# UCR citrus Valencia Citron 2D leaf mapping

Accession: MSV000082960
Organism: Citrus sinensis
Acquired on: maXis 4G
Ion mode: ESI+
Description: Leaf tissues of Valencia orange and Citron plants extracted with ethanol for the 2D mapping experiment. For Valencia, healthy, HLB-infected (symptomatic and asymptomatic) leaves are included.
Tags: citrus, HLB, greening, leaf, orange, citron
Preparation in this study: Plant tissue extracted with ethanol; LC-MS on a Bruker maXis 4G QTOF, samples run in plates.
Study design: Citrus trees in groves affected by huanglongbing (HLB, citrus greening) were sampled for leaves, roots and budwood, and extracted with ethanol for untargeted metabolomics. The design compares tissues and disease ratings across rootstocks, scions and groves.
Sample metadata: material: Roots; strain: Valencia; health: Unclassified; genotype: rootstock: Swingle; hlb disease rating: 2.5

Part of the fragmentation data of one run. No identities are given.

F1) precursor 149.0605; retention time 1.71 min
```
95.055 87;
121.078 59;
149.058 999
```

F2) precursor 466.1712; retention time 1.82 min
```
121.064 43;
134.063 36;
147.033 33;
152.112 31;
173.090 31;
174.091 77;
176.071 236;
181.048 33;
186.087 31;
200.109 80;
207.060 43;
216.101 48;
218.118 302;
227.056 33;
229.038 33;
258.110 36;
285.154 40;
289.053 147;
291.221 59;
323.042 34;
366.106 41;
380.170 264;
381.172 63;
401.134 36;
410.180 32;
422.186 283;
423.184 35;
466.173 999
```

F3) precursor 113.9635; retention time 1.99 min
```
90.948 547;
113.964 999
```

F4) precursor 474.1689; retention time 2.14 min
```
126.025 49;
127.033 181;
175.039 38;
185.099 683;
186.103 174;
203.070 220;
204.076 39;
230.097 46;
245.079 45;
371.111 31;
430.180 999;
431.182 257;
432.180 70;
474.170 968
```

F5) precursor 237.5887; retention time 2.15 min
```
127.033 362;
128.035 59;
147.044 46;
175.040 304;
176.045 50;
186.106 304;
187.038 86;
187.106 31;
203.071 999;
204.075 194;
230.095 497;
231.096 64
```

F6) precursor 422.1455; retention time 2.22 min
```
134.061 999;
158.063 65;
161.058 114;
167.071 86;
168.076 76;
180.082 72;
191.035 121;
195.031 81;
215.835 72;
225.158 162;
242.113 199;
260.021 86;
260.092 508;
260.139 134;
261.196 83;
263.079 123;
270.078 130;
277.066 65;
288.902 74;
300.078 127;
330.094 70;
339.104 81;
356.019 74;
362.198 79;
375.216 74;
384.105 72;
402.114 181;
420.126 81
```

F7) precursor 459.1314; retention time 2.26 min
```
117.053 107;
134.061 431;
135.063 214;
152.068 431;
157.087 111;
158.078 136;
180.987 136;
192.064 170;
195.010 118;
229.086 125;
235.004 107;
243.146 125;
249.062 151;
259.051 122;
265.022 118;
275.061 118;
281.101 125;
283.067 129;
285.129 122;
299.120 192;
315.097 140;
339.089 999;
340.098 114;
351.084 380;
393.100 221;
441.129 147;
457.214 140;
459.134 992
```

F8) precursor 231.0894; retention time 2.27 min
```
81.072 281;
124.041 549;
127.033 577;
147.047 422;
153.012 394;
156.092 338;
160.049 380;
161.050 436;
166.073 394;
167.077 183;
169.934 310;
170.065 450;
174.100 436;
175.048 380;
176.044 999;
180.054 281;
185.056 239;
186.065 239;
187.032 197;
188.042 465;
188.081 971;
199.064 281;
202.097 211;
206.985 253;
208.976 211;
213.058 211;
215.064 225;
229.079 436
```

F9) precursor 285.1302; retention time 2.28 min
```
93.070 35;
105.069 31;
132.065 26;
140.988 29;
146.057 37;
170.062 38;
172.087 38;
172.982 32;
174.976 35;
177.004 45;
181.012 32;
185.901 26;
187.067 45;
197.049 41;
199.023 35;
201.044 37;
202.055 45;
204.978 34;
205.991 32;
215.061 34;
226.042 41;
243.049 31;
258.068 50;
259.084 31;
268.975 39;
273.027 38;
274.074 28;
285.131 999
```

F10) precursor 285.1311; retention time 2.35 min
```
102.971 41;
106.070 29;
114.969 35;
128.986 43;
142.064 28;
161.997 35;
166.967 60;
183.981 35;
194.093 35;
199.062 20;
200.985 54;
202.027 41;
213.070 37;
216.055 51;
224.904 37;
238.004 23;
257.002 23;
258.023 35;
258.991 21;
260.064 28;
268.055 29;
285.132 999
```

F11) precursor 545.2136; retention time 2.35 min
```
147.042 134;
160.052 82;
160.078 516;
161.076 92;
175.039 131;
176.044 89;
177.057 107;
177.103 129;
203.071 161;
207.024 136;
207.063 531;
221.074 102;
224.107 117;
285.130 850;
293.079 82;
309.104 82;
319.055 77;
339.157 87;
360.977 77;
366.144 94;
369.119 146;
383.159 117;
498.489 134;
501.233 102;
507.492 131;
519.032 92;
543.229 104;
545.214 999
```

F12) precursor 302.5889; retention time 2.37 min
```
85.028 254;
99.045 381;
105.035 762;
109.028 313;
110.975 245;
116.986 432;
145.050 288;
161.025 237;
171.005 229;
191.039 406;
203.051 237;
219.018 271;
221.119 229;
224.104 390;
230.079 245;
237.031 880;
253.121 229;
255.048 237;
259.098 525;
260.153 279;
269.124 229;
279.038 999;
280.019 237;
280.068 500;
281.069 364;
292.105 254;
298.065 491;
301.076 542
```

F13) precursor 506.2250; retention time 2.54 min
```
117.063 53;
121.030 225;
145.103 72;
177.125 52;
185.049 60;
188.070 127;
189.073 56;
201.094 47;
212.054 52;
212.079 47;
219.181 53;
223.097 999;
224.097 116;
225.146 73;
231.041 51;
241.103 73;
242.117 372;
243.124 48;
251.071 52;
259.098 59;
260.127 228;
281.079 59;
367.140 175;
368.132 55;
385.152 233;
386.152 67;
425.138 49;
471.184 53
```

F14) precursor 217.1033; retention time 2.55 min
```
91.056 48;
103.053 47;
116.051 46;
121.065 988;
122.069 81;
134.060 999;
135.064 108;
152.072 44;
170.044 31;
217.103 216
```

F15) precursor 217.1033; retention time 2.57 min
```
85.027 61;
91.056 44;
93.073 91;
95.049 37;
116.052 47;
119.091 63;
121.030 56;
121.065 999;
122.894 30;
122.911 35;
123.028 37;
123.068 65;
133.102 105;
134.060 823;
135.068 80;
138.092 201;
159.113 37;
161.127 37;
184.057 103;
200.092 98;
203.940 59;
217.104 185
```

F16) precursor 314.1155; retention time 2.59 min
```
105.036 118;
113.965 103;
149.059 999;
150.059 126;
183.044 103;
183.073 122;
185.098 145;
187.072 126;
189.899 122;
189.988 168;
197.071 114;
208.096 107;
210.086 153;
220.094 111;
223.113 141;
224.091 99;
225.096 111;
241.105 114;
256.832 118;
258.093 99;
259.094 107;
264.080 210;
267.122 107;
282.098 420;
284.092 141;
291.774 130;
294.100 244;
311.160 103
```

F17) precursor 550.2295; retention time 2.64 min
```
75.045 50;
105.033 125;
120.970 50;
133.098 50;
135.043 61;
165.058 53;
175.040 69;
177.053 43;
201.111 45;
207.066 68;
224.107 999;
225.108 97;
229.091 43;
238.193 53;
242.118 536;
243.120 55;
277.916 60;
305.135 43;
366.082 43;
375.121 47;
404.168 85;
443.128 53;
482.184 47;
513.212 61;
526.999 103;
527.493 88;
547.200 50;
547.214 43
```

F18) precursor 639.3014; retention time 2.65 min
```
133.105 269;
145.100 166;
159.077 175;
177.099 188;
207.113 215;
209.116 282;
245.082 242;
321.187 188;
327.199 188;
371.187 206;
373.172 184;
386.233 166;
393.245 206;
397.245 170;
413.238 161;
415.249 251;
422.220 179;
427.246 220;
439.248 246;
445.250 417;
457.252 708;
458.257 502;
475.263 999;
476.272 381;
477.278 197;
485.240 161;
553.149 161;
621.263 251
```

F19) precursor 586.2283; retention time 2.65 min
```
147.043 31;
174.093 38;
175.038 101;
200.106 35;
207.066 144;
208.065 19;
218.118 182;
228.107 21;
245.082 21;
260.131 20;
336.144 36;
362.163 17;
380.171 521;
381.176 124;
586.229 999
```

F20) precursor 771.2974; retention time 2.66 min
```
105.035 100;
121.065 197;
138.090 36;
150.095 38;
183.116 37;
187.075 53;
213.036 38;
224.077 46;
224.108 496;
225.111 128;
242.120 59;
264.126 30;
347.137 32;
370.863 40;
374.115 34;
458.149 40;
476.154 81;
494.162 58;
512.177 213;
513.175 54;
524.760 40;
530.190 340;
531.194 77;
532.186 30;
548.193 46;
606.153 30;
768.187 35;
771.299 999
```

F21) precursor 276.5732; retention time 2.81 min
```
117.036 131;
119.048 328;
124.990 145;
142.999 342;
147.046 460;
158.998 206;
161.014 676;
170.040 164;
175.038 764;
177.037 244;
179.025 291;
184.045 150;
192.036 291;
203.027 722;
203.063 160;
207.065 835;
208.072 492;
213.043 272;
221.038 497;
222.048 680;
231.046 286;
234.948 169;
246.057 178;
256.060 999;
257.040 131;
263.042 230;
265.065 174;
266.265 131
```

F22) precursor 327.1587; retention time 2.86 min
```
83.083 43;
143.006 37;
147.999 40;
161.092 37;
175.050 71;
175.115 40;
193.080 42;
197.060 51;
208.111 53;
227.072 37;
239.072 101;
253.087 73;
255.071 121;
259.098 40;
271.095 90;
272.061 60;
279.044 40;
280.127 40;
285.110 96;
293.077 39;
297.115 48;
298.260 42;
301.194 43;
305.075 62;
307.095 63;
311.125 42;
316.096 39;
327.155 999
```

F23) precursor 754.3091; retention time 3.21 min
```
138.056 157;
147.083 180;
179.105 157;
213.089 999;
214.092 236;
218.117 163;
239.097 180;
247.074 151;
254.171 191;
333.152 202;
337.100 258;
351.106 151;
379.137 191;
380.170 926;
381.188 337;
392.997 191;
414.100 191;
423.927 151;
471.226 180;
497.180 163;
531.205 185;
565.194 168;
591.259 151;
592.059 174;
592.249 342;
657.048 163;
709.918 151;
725.244 208
```

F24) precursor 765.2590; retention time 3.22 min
```
183.114 70;
272.129 87;
304.093 67;
365.186 62;
413.198 87;
421.201 98;
439.204 96;
439.228 95;
457.232 152;
458.226 79;
465.199 92;
466.202 65;
475.173 73;
483.209 126;
493.158 102;
493.192 73;
494.179 68;
519.168 76;
537.175 88;
537.203 65;
563.155 110;
571.180 65;
581.174 157;
701.215 999;
702.218 326;
719.216 93;
719.254 82;
742.232 121
```

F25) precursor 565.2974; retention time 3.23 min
```
105.055 141;
133.100 253;
149.060 136;
151.032 178;
161.124 141;
167.087 136;
191.070 267;
194.126 141;
197.140 136;
207.064 999;
213.132 183;
214.137 155;
226.076 141;
247.082 145;
248.055 150;
256.134 197;
277.115 169;
311.201 295;
317.206 169;
337.096 544;
337.148 160;
338.111 206;
363.229 141;
381.249 183;
427.248 286;
428.260 277;
445.265 164;
545.224 183
```

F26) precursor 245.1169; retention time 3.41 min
```
131.039 171;
131.049 179;
146.075 268;
175.027 179;
187.037 130;
189.052 999;
190.050 317;
214.059 162;
215.054 138;
215.072 130;
226.170 219;
229.087 373
```

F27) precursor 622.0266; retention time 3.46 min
```
188.108 45;
199.148 47;
200.123 54;
207.066 253;
257.098 48;
259.096 45;
301.056 58;
329.170 51;
332.069 47;
337.090 48;
339.197 48;
343.071 48;
352.145 48;
353.226 50;
355.050 47;
355.115 119;
370.074 170;
371.070 47;
455.978 51;
457.983 51;
459.128 55;
459.789 50;
460.128 115;
490.169 47;
540.001 58;
541.014 60;
550.129 57;
622.029 999
```

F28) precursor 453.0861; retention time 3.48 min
```
175.038 131;
187.040 119;
203.071 999;
204.075 140;
245.081 317;
246.083 48
```

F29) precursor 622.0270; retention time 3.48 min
```
81.032 66;
120.047 70;
145.108 68;
161.134 94;
162.066 66;
170.097 75;
199.018 64;
207.066 138;
210.150 77;
218.096 64;
245.088 77;
252.123 64;
253.134 70;
265.949 64;
288.925 92;
299.031 66;
325.103 64;
356.107 66;
365.139 83;
370.063 154;
371.079 101;
393.956 160;
433.229 101;
459.113 110;
477.993 134;
481.160 75;
539.999 121;
622.029 999
```

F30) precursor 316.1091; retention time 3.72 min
```
76.041 184;
83.084 96;
105.027 92;
130.048 517;
137.106 99;
142.027 96;
143.093 138;
149.061 999;
150.064 312;
179.049 220;
180.049 92;
200.075 259;
205.005 89;
212.916 106;
214.948 170;
220.101 96;
226.121 131;
228.083 89;
233.059 174;
243.085 103;
245.059 99;
256.061 397;
267.253 96;
280.057 174;
282.081 315;
294.086 110;
303.076 131;
314.249 99
```

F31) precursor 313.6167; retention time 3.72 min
```
76.021 155;
84.047 238;
134.099 189;
147.059 257;
149.062 999;
160.091 150;
179.055 199;
185.058 165;
187.078 218;
191.043 160;
226.024 126;
229.103 257;
230.085 131;
232.090 160;
235.094 126;
254.080 126;
257.074 155;
259.108 184;
264.102 126;
268.114 126;
268.944 131;
270.106 136;
280.059 136;
291.110 170;
294.079 412;
296.091 126;
307.091 136;
308.088 199
```

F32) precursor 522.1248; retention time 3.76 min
```
133.050 32;
230.047 63;
256.137 80;
273.063 41;
274.071 999;
275.072 171;
507.493 61;
522.129 677
```

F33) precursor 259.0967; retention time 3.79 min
```
129.072 32;
159.043 27;
161.065 34;
164.043 45;
183.065 68;
184.074 108;
186.068 28;
189.057 38;
201.056 45;
202.028 38;
205.049 119;
206.055 42;
210.102 37;
215.056 48;
216.076 27;
217.052 174;
218.049 38;
226.065 36;
226.123 250;
227.069 111;
227.125 32;
229.049 132;
230.081 54;
231.102 76;
236.054 25;
243.051 241;
244.062 70;
259.095 999
```

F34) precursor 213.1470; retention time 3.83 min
```
95.056 198;
97.104 74;
177.109 67;
213.145 999
```

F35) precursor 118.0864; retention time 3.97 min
```
117.052 111;
118.059 90;
118.087 999
```

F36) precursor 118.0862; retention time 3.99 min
```
118.088 999;
118.130 134
```

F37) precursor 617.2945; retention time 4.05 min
```
134.049 55;
145.049 77;
145.063 59;
155.067 63;
173.059 104;
195.080 142;
196.115 51;
200.907 57;
213.051 51;
213.091 999;
214.097 206;
232.060 49;
247.116 49;
293.191 61;
306.070 61;
307.051 51;
357.133 63;
369.128 57;
371.144 81;
375.142 266;
376.141 77;
379.197 77;
474.123 53;
484.175 53;
494.007 55;
507.127 51;
576.177 55;
614.238 114
```

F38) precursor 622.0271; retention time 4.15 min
```
157.108 45;
166.959 38;
167.999 44;
176.058 50;
224.108 41;
250.928 42;
251.110 39;
265.077 38;
269.935 41;
286.097 41;
287.082 44;
306.070 52;
313.099 83;
327.190 44;
341.159 42;
360.009 41;
376.446 52;
379.238 44;
391.969 42;
521.446 47;
540.001 67;
547.134 45;
554.831 39;
579.671 42;
602.015 49;
619.256 44;
619.308 270;
622.028 999
```

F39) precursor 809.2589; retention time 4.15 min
```
105.019 159;
109.099 111;
134.061 480;
146.063 100;
152.068 107;
161.119 107;
213.091 159;
234.117 128;
274.070 135;
287.126 128;
298.317 107;
337.103 152;
383.229 111;
389.087 118;
393.250 104;
432.795 124;
465.300 429;
466.307 156;
483.315 232;
484.317 131;
486.312 166;
561.207 114;
561.326 111;
631.254 111;
800.310 138;
806.194 104;
806.361 149;
809.258 999
```

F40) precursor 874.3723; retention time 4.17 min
```
127.042 279;
137.060 114;
203.063 119;
219.090 99;
245.086 117;
263.146 107;
305.124 101;
307.185 107;
367.200 175;
373.181 117;
393.233 124;
455.201 119;
473.218 117;
581.233 109;
599.258 416;
613.263 119;
617.260 477;
618.262 147;
633.281 122;
635.268 101;
641.254 208;
643.238 104;
659.270 576;
660.268 124;
677.295 150;
678.268 172;
717.280 170;
874.368 999
```

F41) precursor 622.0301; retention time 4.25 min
```
143.082 45;
172.987 47;
185.043 64;
186.108 40;
189.101 50;
193.090 57;
205.042 40;
218.123 55;
229.078 45;
287.934 45;
335.056 45;
337.107 162;
343.691 62;
351.962 91;
362.200 47;
377.110 45;
383.173 59;
391.973 86;
393.335 55;
405.192 59;
413.973 67;
416.955 45;
441.223 47;
558.012 57;
596.672 48;
619.246 69;
620.252 47;
622.026 999
```

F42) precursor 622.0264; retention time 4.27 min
```
85.031 71;
161.132 48;
194.075 45;
215.178 101;
219.169 52;
229.925 53;
243.939 76;
259.085 55;
269.936 101;
289.947 57;
307.137 48;
331.957 50;
335.207 48;
338.093 71;
373.969 66;
378.071 45;
443.255 52;
471.213 53;
477.982 50;
491.156 48;
494.860 52;
505.209 50;
508.069 50;
540.012 190;
609.163 45;
619.303 91;
620.323 55;
622.030 999
```

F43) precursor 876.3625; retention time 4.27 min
```
103.043 34;
105.034 98;
109.066 32;
191.067 42;
224.108 999;
225.110 191;
225.145 78;
242.119 489;
243.122 97;
245.077 59;
253.233 31;
273.119 46;
301.227 45;
316.159 41;
403.206 38;
598.191 59;
634.216 132;
635.206 67;
779.763 40;
876.368 78
```

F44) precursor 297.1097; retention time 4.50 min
```
109.982 112;
123.071 130;
135.116 177;
159.033 98;
161.050 88;
164.065 79;
167.016 74;
175.036 130;
175.119 167;
184.086 93;
208.107 98;
209.097 84;
214.117 107;
250.070 153;
255.143 139;
257.096 144;
259.089 135;
279.233 246;
280.131 116;
297.110 999
```

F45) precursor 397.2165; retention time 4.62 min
```
130.079 40;
145.064 61;
155.087 228;
158.073 63;
173.062 49;
173.096 303;
174.098 89;
185.095 60;
189.074 43;
197.097 130;
198.114 55;
199.111 106;
200.114 53;
207.079 49;
213.121 46;
219.077 56;
222.103 50;
223.111 80;
224.115 44;
225.133 42;
233.096 55;
237.129 45;
265.158 134;
275.141 61;
289.159 95;
303.138 999;
304.142 166;
397.216 213
```

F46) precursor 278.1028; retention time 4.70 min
```
95.046 37;
113.060 164;
117.069 30;
121.029 163;
121.100 37;
129.124 43;
166.049 999;
167.062 43;
188.080 30;
204.067 48;
216.106 35;
219.028 32;
238.936 38;
254.065 35;
258.031 41;
261.096 40;
265.034 51;
266.072 59;
278.105 128
```

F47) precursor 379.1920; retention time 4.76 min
```
95.008 47;
95.084 49;
96.015 36;
119.050 31;
154.067 42;
159.009 999;
160.011 31;
161.000 51;
191.024 76;
195.089 36;
199.004 38;
204.093 34;
206.949 42;
213.058 60;
215.097 34;
222.907 36;
232.065 38;
235.065 36;
252.921 40;
272.150 58;
276.029 42;
313.140 103;
313.199 44;
330.154 40;
337.003 49;
366.142 60;
377.210 62;
379.189 176
```

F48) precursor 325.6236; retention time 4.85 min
```
95.012 684;
113.965 717;
126.973 413;
127.048 380;
131.973 348;
145.063 467;
166.213 380;
196.063 402;
210.107 456;
215.036 337;
232.064 358;
237.083 413;
239.071 521;
241.027 326;
243.106 478;
249.107 348;
253.083 597;
257.754 391;
259.097 510;
271.093 793;
276.076 413;
283.102 369;
285.112 543;
294.108 358;
297.119 619;
302.095 999;
304.113 337;
313.110 413
```

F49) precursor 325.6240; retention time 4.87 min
```
95.050 483;
120.094 387;
164.107 370;
182.001 354;
185.067 435;
198.070 435;
217.089 370;
222.991 435;
223.151 419;
225.094 419;
235.030 370;
241.085 354;
256.064 451;
256.986 774;
259.073 483;
259.104 677;
261.272 387;
264.231 419;
271.042 435;
277.085 387;
279.096 822;
285.109 612;
286.103 419;
296.038 354;
297.110 564;
301.091 483;
302.090 999;
305.053 354
```

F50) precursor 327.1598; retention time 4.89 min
```
114.972 78;
133.089 81;
163.073 59;
183.075 61;
184.086 61;
187.079 68;
192.041 59;
194.074 76;
197.786 103;
201.051 59;
201.086 54;
209.017 59;
217.047 78;
225.090 100;
239.076 142;
241.050 120;
247.097 61;
255.076 81;
257.115 66;
259.096 90;
268.067 56;
271.078 112;
285.108 132;
286.980 51;
292.116 59;
293.078 51;
297.108 279;
327.163 999
```

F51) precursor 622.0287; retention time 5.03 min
```
81.033 51;
110.028 51;
159.117 68;
176.994 55;
201.119 62;
208.927 59;
265.064 47;
269.934 49;
274.934 104;
276.989 55;
282.077 47;
284.061 68;
287.939 81;
310.009 55;
326.074 53;
349.093 59;
350.131 55;
365.136 49;
377.041 51;
393.974 62;
398.862 100;
475.990 55;
491.501 49;
538.185 57;
540.008 102;
542.064 68;
620.380 57;
622.031 999
```
